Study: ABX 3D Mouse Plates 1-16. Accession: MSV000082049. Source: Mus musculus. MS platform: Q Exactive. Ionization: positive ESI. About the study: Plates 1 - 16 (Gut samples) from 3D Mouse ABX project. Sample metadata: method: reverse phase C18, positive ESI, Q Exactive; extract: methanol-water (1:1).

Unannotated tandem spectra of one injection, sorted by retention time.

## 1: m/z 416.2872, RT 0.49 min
[70.066 56]
[72.081 45]
[74.060 5]
[84.045 8]
[84.081 30]
[86.097 100]
[110.072 11]
[116.071 8]
[120.081 4]
[129.102 83]
[130.086 29]
[143.118 24]
[147.113 45]
[157.098 12]
[171.113 14]
[185.165 8]
[187.109 8]
[201.125 4]
[246.182 5]
[260.199 16]
[317.983 11]
[416.290 50]

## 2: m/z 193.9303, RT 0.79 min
[58.066 21]
[107.049 2]
[113.964 2]
[135.044 77]
[164.985 9]
[170.914 31]
[188.925 100]
[193.930 54]

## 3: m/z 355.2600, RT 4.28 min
[81.070 8]
[93.070 12]
[95.085 10]
[105.070 10]
[107.086 12]
[109.101 4]
[119.086 8]
[121.101 9]
[133.101 9]
[135.117 3]
[143.086 3]
[145.101 11]
[147.117 9]
[157.101 3]
[159.117 10]
[185.132 9]
[199.149 4]
[201.165 3]
[213.164 10]
[241.195 4]
[337.254 9]
[355.264 100]

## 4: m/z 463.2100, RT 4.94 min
[126.022 11]
[159.117 2]
[208.064 2]
[361.161 2]
[389.158 8]
[405.152 8]
[407.167 26]
[409.183 100]
[410.185 12]
[425.177 7]
[427.136 3]
[427.193 75]
[428.199 8]
[445.204 32]
[446.211 2]
[450.206 3]
[463.213 14]

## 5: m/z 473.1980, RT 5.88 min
[60.921 1]
[136.931 6]
[154.942 21]
[172.953 39]
[190.963 15]
[210.968 21]
[228.979 28]
[234.968 1]
[246.989 5]
[319.195 27]
[337.205 38]
[338.207 2]
[399.164 6]
[455.187 25]
[456.189 2]
[473.199 100]

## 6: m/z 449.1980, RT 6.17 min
[136.931 10]
[154.942 34]
[172.953 80]
[190.963 24]
[192.958 4]
[195.969 4]
[210.968 37]
[228.979 41]
[246.989 8]
[313.205 4]
[393.173 10]
[431.186 9]
[449.198 100]

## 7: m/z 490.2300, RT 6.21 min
[136.932 6]
[154.942 22]
[172.953 51]
[190.963 13]
[210.968 23]
[228.979 29]
[246.990 6]
[393.172 9]
[411.180 2]
[431.190 9]
[449.136 4]
[449.199 100]
[450.202 8]
[467.208 11]

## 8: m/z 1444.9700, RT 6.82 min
[62.061 26]
[85.102 2]
[97.102 2]
[155.011 6]
[285.280 2]
[310.311 9]
[341.306 100]
[342.309 6]
[421.271 5]
[464.315 29]
[482.325 46]

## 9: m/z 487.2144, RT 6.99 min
[146.982 6]
[154.046 4]
[154.941 5]
[168.957 32]
[172.953 3]
[174.903 3]
[186.968 100]
[204.979 40]
[224.983 30]
[228.979 18]
[242.995 30]
[311.326 4]
[319.194 46]
[337.205 55]
[341.305 5]
[427.189 6]
[435.418 4]
[455.187 13]
[469.204 6]
[473.199 52]
[474.205 7]
[487.216 24]

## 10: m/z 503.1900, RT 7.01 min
[51.006 5]
[58.083 6]
[115.932 6]
[121.029 11]
[172.952 13]
[184.930 29]
[185.813 7]
[202.941 70]
[240.956 84]
[258.968 15]
[331.134 13]
[333.152 16]
[335.167 100]
[336.169 12]
[429.149 26]
[461.263 9]
[462.238 10]
[503.183 68]

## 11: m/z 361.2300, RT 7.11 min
[57.070 9]
[67.055 9]
[71.086 7]
[81.070 12]
[95.086 7]
[107.085 7]
[169.026 11]
[218.003 7]
[289.955 7]
[319.886 8]
[361.235 100]

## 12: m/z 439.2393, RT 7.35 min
[319.195 83]
[320.198 3]
[337.205 100]
[338.209 9]
[360.221 7]
[393.232 11]
[394.235 2]

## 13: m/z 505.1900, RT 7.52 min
[121.028 8]
[168.958 10]
[172.954 8]
[174.098 7]
[186.968 100]
[204.979 36]
[224.984 30]
[242.994 28]
[449.200 33]
[450.199 11]
[463.214 12]
[464.217 10]

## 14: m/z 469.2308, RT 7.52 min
[62.982 31]
[124.937 20]
[144.143 2]
[156.964 55]
[212.990 6]
[311.295 2]
[437.204 69]
[438.211 6]
[469.231 100]

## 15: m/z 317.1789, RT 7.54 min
[105.036 4]
[317.179 100]

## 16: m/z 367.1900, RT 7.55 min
[116.972 53]
[116.985 24]
[131.001 23]
[143.000 17]
[145.016 18]
[158.995 35]
[170.995 13]
[173.011 58]
[174.990 71]
[177.006 44]
[181.053 18]
[185.011 19]
[187.027 22]
[189.006 81]
[191.021 16]
[197.059 14]
[203.021 16]
[285.136 14]
[303.147 100]
[321.158 65]
[339.167 21]
[344.173 13]

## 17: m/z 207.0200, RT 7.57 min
[115.964 100]
[116.972 6]
[133.975 40]
[156.991 5]
[165.991 7]
[184.002 10]

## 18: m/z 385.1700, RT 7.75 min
[131.000 13]
[140.985 25]
[143.000 17]
[155.001 22]
[157.016 14]
[167.000 16]
[169.016 24]
[170.995 20]
[174.990 40]
[183.032 13]
[185.011 22]
[186.990 16]
[189.006 100]
[201.006 13]
[203.021 19]
[205.015 15]
[209.011 18]
[211.027 25]
[215.021 20]
[223.027 18]
[237.042 14]
[385.168 69]

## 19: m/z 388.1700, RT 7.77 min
[142.980 30]
[144.996 15]
[156.996 29]
[159.012 16]
[168.996 23]
[171.012 31]
[172.991 16]
[176.986 52]
[179.016 20]
[187.006 22]
[188.986 18]
[191.001 100]
[192.996 22]
[199.007 20]
[203.001 17]
[205.017 21]
[207.011 21]
[211.006 18]
[213.022 29]
[217.018 16]
[225.022 20]
[388.166 31]

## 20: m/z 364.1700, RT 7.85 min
[132.996 44]
[142.980 50]
[144.996 34]
[156.996 43]
[159.012 40]
[168.996 33]
[171.011 50]
[176.986 55]
[179.017 26]
[183.012 29]
[185.027 31]
[187.006 52]
[191.001 100]
[203.001 41]
[205.017 36]
[213.023 49]
[225.022 49]
[227.038 29]
[231.033 83]
[265.053 29]
[267.069 26]
[364.165 30]

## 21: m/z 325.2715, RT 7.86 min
[71.086 1]
[116.971 1]
[160.189 1]
[233.900 6]
[237.080 1]
[238.880 2]
[261.895 16]
[264.091 1]
[325.272 100]

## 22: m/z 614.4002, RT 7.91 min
[55.935 8]
[72.938 3]
[90.948 8]
[113.977 4]
[129.971 3]
[151.977 3]
[155.987 3]
[165.971 3]
[183.982 3]
[210.034 3]
[255.068 3]
[263.073 3]
[264.081 3]
[275.073 15]
[277.087 13]
[278.095 12]
[291.105 3]
[295.100 11]
[330.129 3]
[332.142 15]
[334.159 100]
[335.164 10]

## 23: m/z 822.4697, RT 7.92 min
[56.072 7]
[62.982 7]
[67.936 6]
[85.101 6]
[88.998 36]
[179.090 6]
[316.963 7]
[327.227 100]
[430.176 29]

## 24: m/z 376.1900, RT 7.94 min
[90.948 3]
[238.066 4]
[255.069 5]
[330.163 5]
[331.135 6]
[333.151 18]
[334.162 15]
[335.167 100]
[336.171 9]

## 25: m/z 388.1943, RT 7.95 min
[104.053 12]
[150.059 25]
[157.016 7]
[167.002 5]
[174.990 33]
[176.986 6]
[185.010 8]
[189.006 47]
[191.001 21]
[199.026 10]
[199.160 5]
[201.021 5]
[203.022 7]
[207.033 5]
[263.073 8]
[347.168 100]
[348.171 10]
[365.175 7]
[379.158 70]
[388.195 10]

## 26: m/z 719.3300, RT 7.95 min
[51.929 5]
[62.925 6]
[134.005 7]
[170.995 12]
[174.990 36]
[185.011 15]
[189.006 71]
[199.025 10]
[203.022 16]
[225.042 37]
[239.057 13]
[309.878 9]
[335.153 10]
[337.168 100]
[413.369 9]
[507.090 8]
[599.633 8]
[655.304 8]

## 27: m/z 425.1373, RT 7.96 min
[62.982 89]
[109.965 45]
[323.197 58]
[339.193 67]
[365.194 100]
[388.716 48]

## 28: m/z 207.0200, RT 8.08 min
[115.964 100]
[116.972 6]
[133.975 39]
[156.991 6]
[165.991 6]
[184.002 12]

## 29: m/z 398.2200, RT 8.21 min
[115.964 100]
[118.968 41]
[118.980 29]
[132.996 29]
[133.975 34]
[147.011 28]
[160.991 30]
[172.991 10]
[175.007 49]
[176.986 69]
[179.001 49]
[189.022 14]
[191.002 94]
[193.018 21]
[201.022 11]
[205.017 30]
[315.163 21]
[333.174 66]
[333.826 10]
[334.176 31]
[351.186 43]
[352.188 24]

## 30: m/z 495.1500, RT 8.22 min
[57.935 31]
[116.972 31]
[153.992 36]
[157.016 33]
[254.926 52]
[258.921 41]
[268.941 79]
[272.936 100]
[274.952 32]
[282.957 28]
[286.951 59]
[290.947 37]
[298.952 19]
[300.967 50]
[302.948 43]
[312.162 59]
[324.968 19]
[409.061 38]
[412.096 37]
[413.094 41]
[431.106 35]
[463.221 34]

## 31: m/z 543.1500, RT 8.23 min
[55.942 5]
[55.963 5]
[69.100 5]
[168.051 6]
[173.011 8]
[174.990 13]
[177.006 8]
[184.888 7]
[187.027 8]
[189.005 25]
[191.022 9]
[314.949 6]
[404.387 7]
[447.421 8]
[461.100 26]
[479.108 100]

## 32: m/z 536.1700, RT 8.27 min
[189.006 28]
[254.926 42]
[258.921 36]
[268.942 49]
[272.936 83]
[282.957 47]
[286.951 62]
[290.946 32]
[300.967 50]
[302.947 16]
[312.160 71]
[312.966 29]
[314.984 36]
[338.984 16]
[352.999 27]
[391.051 30]
[409.061 41]
[413.094 59]
[431.104 100]
[449.115 52]
[467.124 30]
[471.077 29]

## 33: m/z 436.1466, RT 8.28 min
[116.972 22]
[116.985 11]
[131.000 10]
[145.016 15]
[157.016 10]
[158.995 25]
[173.011 46]
[174.990 40]
[177.006 31]
[185.011 12]
[187.026 14]
[189.006 53]
[191.021 12]
[199.027 13]
[203.021 17]
[209.083 10]
[313.167 32]
[331.178 100]
[349.189 61]
[354.194 15]
[367.200 20]
[372.205 12]

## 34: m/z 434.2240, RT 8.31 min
[55.054 2]
[60.072 2]
[65.913 2]
[113.000 52]
[116.052 3]
[153.940 3]
[169.026 100]
[196.991 4]
[300.734 3]
[329.177 16]
[361.769 4]
[388.192 23]
[404.865 4]
[421.242 3]

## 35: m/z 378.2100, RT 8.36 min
[59.050 4]
[64.016 3]
[72.938 5]
[90.947 5]
[129.971 4]
[151.977 4]
[252.080 4]
[255.068 5]
[269.081 5]
[275.085 3]
[298.740 4]
[320.376 4]
[333.151 8]
[335.166 52]
[336.174 7]
[337.183 89]
[338.185 15]
[353.176 5]
[354.197 4]
[355.194 100]
[356.199 13]
[378.210 5]

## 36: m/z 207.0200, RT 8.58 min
[115.964 100]
[116.972 6]
[133.975 39]
[156.991 6]
[165.991 7]
[184.002 11]

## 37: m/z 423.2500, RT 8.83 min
[116.972 35]
[116.985 14]
[131.000 13]
[140.001 10]
[145.016 29]
[158.995 31]
[170.995 12]
[173.011 53]
[174.990 86]
[177.006 45]
[181.053 27]
[185.011 14]
[187.027 22]
[189.006 100]
[191.022 31]
[195.068 14]
[199.027 10]
[203.021 31]
[217.038 10]
[341.201 48]
[359.210 95]
[377.221 43]

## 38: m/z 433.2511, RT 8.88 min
[68.943 5]
[69.070 3]
[102.948 3]
[113.000 12]
[125.965 27]
[143.975 12]
[169.026 23]
[331.173 24]
[332.173 3]
[333.188 35]
[334.191 3]
[349.184 16]
[351.199 100]
[352.202 15]
[363.164 9]
[365.181 3]
[369.211 14]
[374.214 11]
[383.189 8]
[387.221 3]
[392.226 11]
[401.200 3]

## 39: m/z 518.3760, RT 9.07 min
[249.068 9]
[277.151 7]
[305.131 31]
[361.194 100]
[417.257 42]
[473.316 23]

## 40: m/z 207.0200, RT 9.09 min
[113.964 2]
[115.964 100]
[116.972 6]
[133.975 40]
[156.991 6]
[165.991 7]
[184.002 12]

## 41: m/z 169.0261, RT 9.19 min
[57.034 7]
[59.061 2]
[59.931 4]
[86.941 11]
[104.952 22]
[109.076 3]
[113.000 84]
[113.046 4]
[113.964 2]
[117.960 100]
[118.960 12]
[118.968 44]
[119.957 23]
[120.965 12]
[126.067 3]
[126.077 4]
[127.968 11]
[135.970 38]
[136.971 3]
[137.968 9]
[158.986 2]
[169.026 17]

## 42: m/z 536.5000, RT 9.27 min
[56.087 5]
[61.001 6]
[76.005 6]
[146.840 6]
[252.270 12]
[264.268 100]
[282.280 43]

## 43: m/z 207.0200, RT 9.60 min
[115.964 100]
[116.972 5]
[133.975 40]
[156.991 7]
[165.114 2]
[165.991 7]
[184.002 13]

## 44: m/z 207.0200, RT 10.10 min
[115.964 100]
[116.972 4]
[133.975 41]
[156.991 7]
[165.114 4]
[165.991 5]
[184.002 14]

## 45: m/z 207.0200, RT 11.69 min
[115.964 100]
[116.972 6]
[124.087 3]
[133.975 44]
[148.087 2]
[156.991 7]
[165.114 5]
[165.991 6]
[166.098 3]
[184.002 13]

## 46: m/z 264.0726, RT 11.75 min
[58.066 3]
[62.930 2]
[103.956 3]
[121.966 30]
[123.965 9]
[128.954 2]
[139.977 4]
[144.982 43]
[146.981 9]
[152.057 100]
[162.993 19]
[164.991 7]
[181.003 45]
[183.002 12]
[190.998 2]
[204.020 15]
[206.017 2]
[241.040 3]
[242.036 7]

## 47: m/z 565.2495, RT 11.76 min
[53.918 2]
[62.982 20]
[124.938 5]
[156.964 29]
[253.786 3]
[465.235 38]
[485.027 3]
[497.263 100]
[498.264 14]

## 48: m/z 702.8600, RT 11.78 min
[90.977 40]
[158.964 55]
[226.952 100]
[294.939 2]
[362.926 14]

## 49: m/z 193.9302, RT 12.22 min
[58.066 30]
[70.942 3]
[82.933 4]
[107.049 3]
[107.960 7]
[111.968 39]
[113.964 3]
[129.979 21]
[131.974 3]
[135.044 100]
[141.970 12]
[142.978 14]
[148.113 2]
[148.956 2]
[148.977 10]
[168.967 2]
[170.914 22]
[170.944 2]
[170.973 25]
[188.925 61]
[193.930 44]
